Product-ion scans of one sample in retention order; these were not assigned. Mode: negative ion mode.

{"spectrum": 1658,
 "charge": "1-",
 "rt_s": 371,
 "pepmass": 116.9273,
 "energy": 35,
 "msms": [[66.900, 1], [73.028, 2], [90.009, 3], [99.925, 20], [116.927, 100]]}

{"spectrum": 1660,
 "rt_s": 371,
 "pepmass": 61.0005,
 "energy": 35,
 "msms": [[60.992, 100]]}

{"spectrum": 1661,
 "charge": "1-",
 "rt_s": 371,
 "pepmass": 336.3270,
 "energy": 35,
 "msms": [[55.032, 2], [58.029, 6], [61.987, 8], [70.075, 2], [73.091, 3], [79.912, 2], [95.913, 2], [164.802, 2], [251.079, 3], [271.856, 2], [274.882, 4], [284.850, 2], [302.014, 5], [336.328, 100]]}

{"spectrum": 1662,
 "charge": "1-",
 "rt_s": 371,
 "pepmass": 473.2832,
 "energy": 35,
 "msms": [[53.922, 1], [61.987, 1], [109.914, 1], [137.104, 1], [205.160, 7], [234.748, 1], [304.833, 1], [410.128, 1], [457.252, 4], [473.283, 100]]}

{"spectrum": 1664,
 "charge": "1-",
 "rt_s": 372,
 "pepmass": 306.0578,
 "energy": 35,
 "msms": [[61.987, 100]]}

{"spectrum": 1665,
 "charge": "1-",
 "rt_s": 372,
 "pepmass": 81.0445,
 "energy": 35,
 "msms": [[64.018, 5], [65.013, 19], [81.045, 100]]}

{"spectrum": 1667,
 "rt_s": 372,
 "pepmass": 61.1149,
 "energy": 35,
 "msms": [[60.992, 100]]}

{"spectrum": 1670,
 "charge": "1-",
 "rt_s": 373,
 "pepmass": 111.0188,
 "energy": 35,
 "msms": [[68.013, 1], [111.019, 100]]}

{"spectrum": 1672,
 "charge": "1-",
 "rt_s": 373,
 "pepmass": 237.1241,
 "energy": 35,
 "msms": [[63.923, 1], [63.933, 1], [65.997, 1], [121.017, 1], [150.128, 1], [172.062, 1], [183.068, 1], [183.784, 1], [193.134, 7], [207.866, 1], [213.071, 1], [221.154, 1], [237.124, 100]]}

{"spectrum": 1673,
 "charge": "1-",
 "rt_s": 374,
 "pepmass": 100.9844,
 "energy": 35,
 "msms": [[56.995, 100], [58.029, 21], [60.992, 30], [61.987, 21]]}

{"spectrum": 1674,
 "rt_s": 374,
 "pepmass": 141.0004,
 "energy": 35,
 "msms": [[63.961, 100], [74.993, 27], [75.920, 18], [76.103, 17], [108.018, 16], [141.001, 83]]}

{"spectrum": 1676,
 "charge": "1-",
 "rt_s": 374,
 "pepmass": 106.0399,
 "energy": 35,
 "msms": [[59.995, 4], [64.018, 10], [65.013, 14], [79.029, 1], [106.040, 100]]}

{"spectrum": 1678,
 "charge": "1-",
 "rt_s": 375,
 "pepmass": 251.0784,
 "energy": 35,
 "msms": [[61.987, 8], [79.956, 2], [88.039, 4], [92.024, 1], [135.030, 100], [161.046, 12], [166.054, 15], [207.139, 3], [218.759, 5], [232.937, 1], [251.079, 75]]}

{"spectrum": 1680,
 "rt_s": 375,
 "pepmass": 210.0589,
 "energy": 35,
 "msms": [[50.983, 1], [60.030, 1], [61.987, 5], [63.961, 14], [64.969, 14], [79.956, 2], [92.049, 9], [103.919, 4], [132.011, 1], [141.001, 73], [144.081, 1], [146.097, 1], [149.912, 1], [156.012, 62], [183.067, 4], [210.059, 100]]}

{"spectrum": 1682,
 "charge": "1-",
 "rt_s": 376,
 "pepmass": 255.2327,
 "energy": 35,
 "msms": [[255.233, 100]]}

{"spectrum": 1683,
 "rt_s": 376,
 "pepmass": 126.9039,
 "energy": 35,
 "msms": [[75.943, 1], [126.904, 100]]}

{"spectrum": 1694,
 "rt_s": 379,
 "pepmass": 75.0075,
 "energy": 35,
 "msms": [[55.102, 4], [55.719, 3], [57.596, 4], [58.449, 3], [59.490, 3], [59.966, 13], [62.846, 3], [70.063, 4], [72.796, 3], [73.139, 3], [73.162, 5], [75.008, 100]]}

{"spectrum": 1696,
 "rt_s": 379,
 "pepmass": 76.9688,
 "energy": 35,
 "msms": [[59.966, 3], [59.984, 6], [76.969, 100]]}

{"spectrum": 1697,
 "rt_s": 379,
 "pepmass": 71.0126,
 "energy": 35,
 "msms": [[62.203, 2], [69.426, 2], [71.013, 100]]}

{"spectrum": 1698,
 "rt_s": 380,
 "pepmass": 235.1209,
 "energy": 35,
 "msms": [[68.908, 1], [71.933, 1], [143.900, 1], [148.052, 1], [149.096, 1], [149.923, 1], [173.097, 1], [177.091, 33], [190.099, 2], [191.106, 1], [203.071, 2], [205.065, 1], [207.138, 4], [216.103, 2], [217.086, 4], [217.111, 4], [218.094, 14], [220.098, 5], [220.146, 3], [235.121, 100]]}

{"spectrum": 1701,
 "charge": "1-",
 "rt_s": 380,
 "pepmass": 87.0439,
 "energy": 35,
 "msms": [[51.871, 3], [52.134, 4], [54.659, 4], [61.071, 4], [61.412, 4], [66.636, 4], [66.647, 4], [66.668, 4], [69.511, 4], [72.551, 4], [72.592, 5], [75.792, 3], [78.847, 4], [81.854, 5], [87.044, 100]]}

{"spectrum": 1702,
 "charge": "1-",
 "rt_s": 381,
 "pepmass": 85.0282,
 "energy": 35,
 "msms": [[55.956, 6], [64.087, 6], [85.028, 100]]}

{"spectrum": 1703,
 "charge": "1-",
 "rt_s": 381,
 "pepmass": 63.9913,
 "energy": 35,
 "msms": [[62.996, 1], [63.961, 1], [63.991, 100], [63.999, 15]]}

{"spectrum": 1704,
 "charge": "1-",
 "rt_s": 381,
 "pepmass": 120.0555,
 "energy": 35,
 "msms": [[65.013, 3], [65.997, 2], [79.029, 5], [103.919, 5], [105.032, 2], [120.056, 100]]}

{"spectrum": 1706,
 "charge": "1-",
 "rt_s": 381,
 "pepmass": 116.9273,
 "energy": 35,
 "msms": [[71.049, 1], [73.028, 2], [90.009, 2], [99.925, 19], [116.928, 100]]}

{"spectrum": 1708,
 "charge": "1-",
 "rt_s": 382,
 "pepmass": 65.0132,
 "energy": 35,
 "msms": [[64.006, 2], [64.969, 3], [65.013, 100]]}

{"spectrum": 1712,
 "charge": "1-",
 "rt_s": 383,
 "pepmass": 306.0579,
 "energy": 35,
 "msms": [[61.987, 100]]}

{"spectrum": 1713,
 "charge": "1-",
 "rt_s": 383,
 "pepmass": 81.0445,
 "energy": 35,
 "msms": [[64.018, 6], [65.013, 19], [81.045, 100]]}

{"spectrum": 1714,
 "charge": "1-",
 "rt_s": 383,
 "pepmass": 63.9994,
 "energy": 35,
 "msms": [[63.961, 1], [63.991, 100], [63.999, 15]]}

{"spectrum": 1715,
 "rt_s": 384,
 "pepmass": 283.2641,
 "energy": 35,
 "msms": [[189.103, 1], [218.273, 1], [283.264, 100]]}

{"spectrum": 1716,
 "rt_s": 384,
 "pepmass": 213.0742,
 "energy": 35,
 "msms": [[63.961, 10], [64.969, 20], [65.968, 1], [66.965, 1], [92.049, 3], [93.053, 4], [136.043, 2], [137.046, 2], [141.001, 3], [142.004, 5], [146.097, 1], [147.100, 6], [148.113, 1], [149.116, 12], [156.012, 1], [157.015, 2], [213.078, 100]]}

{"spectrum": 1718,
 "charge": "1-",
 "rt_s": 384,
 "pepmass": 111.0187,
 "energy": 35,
 "msms": [[68.013, 1], [90.045, 1], [96.096, 1], [111.019, 100]]}

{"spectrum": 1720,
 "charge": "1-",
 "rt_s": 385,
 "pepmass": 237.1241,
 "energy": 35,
 "msms": [[104.929, 1], [120.873, 1], [150.128, 1], [193.134, 7], [237.124, 100]]}

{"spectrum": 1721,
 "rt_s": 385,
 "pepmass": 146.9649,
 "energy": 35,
 "msms": [[59.013, 1], [61.987, 100], [91.029, 1], [105.044, 3], [119.024, 2]]}

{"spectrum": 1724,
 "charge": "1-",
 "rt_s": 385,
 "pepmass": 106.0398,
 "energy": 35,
 "msms": [[59.995, 11], [64.018, 11], [65.013, 14], [106.040, 100]]}

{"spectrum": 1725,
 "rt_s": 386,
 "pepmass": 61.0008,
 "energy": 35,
 "msms": [[60.992, 100]]}

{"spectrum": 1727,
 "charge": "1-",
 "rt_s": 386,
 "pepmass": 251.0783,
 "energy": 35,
 "msms": [[61.987, 5], [79.956, 1], [88.039, 3], [92.024, 2], [135.030, 100], [161.046, 12], [166.054, 11], [207.138, 1], [219.982, 2], [219.995, 1], [251.079, 70]]}

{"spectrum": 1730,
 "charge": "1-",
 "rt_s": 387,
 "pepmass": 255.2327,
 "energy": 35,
 "msms": [[255.233, 100]]}

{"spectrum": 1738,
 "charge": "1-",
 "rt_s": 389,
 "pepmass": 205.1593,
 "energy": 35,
 "msms": [[56.995, 2], [166.054, 2], [189.128, 1], [205.159, 100]]}

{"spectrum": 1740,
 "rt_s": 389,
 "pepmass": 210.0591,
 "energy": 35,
 "msms": [[55.986, 1], [61.987, 5], [63.961, 13], [64.000, 1], [64.969, 19], [92.049, 9], [103.919, 2], [115.048, 1], [141.001, 74], [146.097, 3], [156.012, 66], [210.059, 100]]}

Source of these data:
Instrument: Q Exactive
Time: 24 hours
Setting: Puget Sound seawater, 8 m depth, summer
Material: marine particulate matter on filter
Method: HILIC negative mode DDA
Dose: 90 nM
Latitude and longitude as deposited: 48.15 N, 123.01 W
Treatment: 13C7,15N-labelled homarine
Dataset: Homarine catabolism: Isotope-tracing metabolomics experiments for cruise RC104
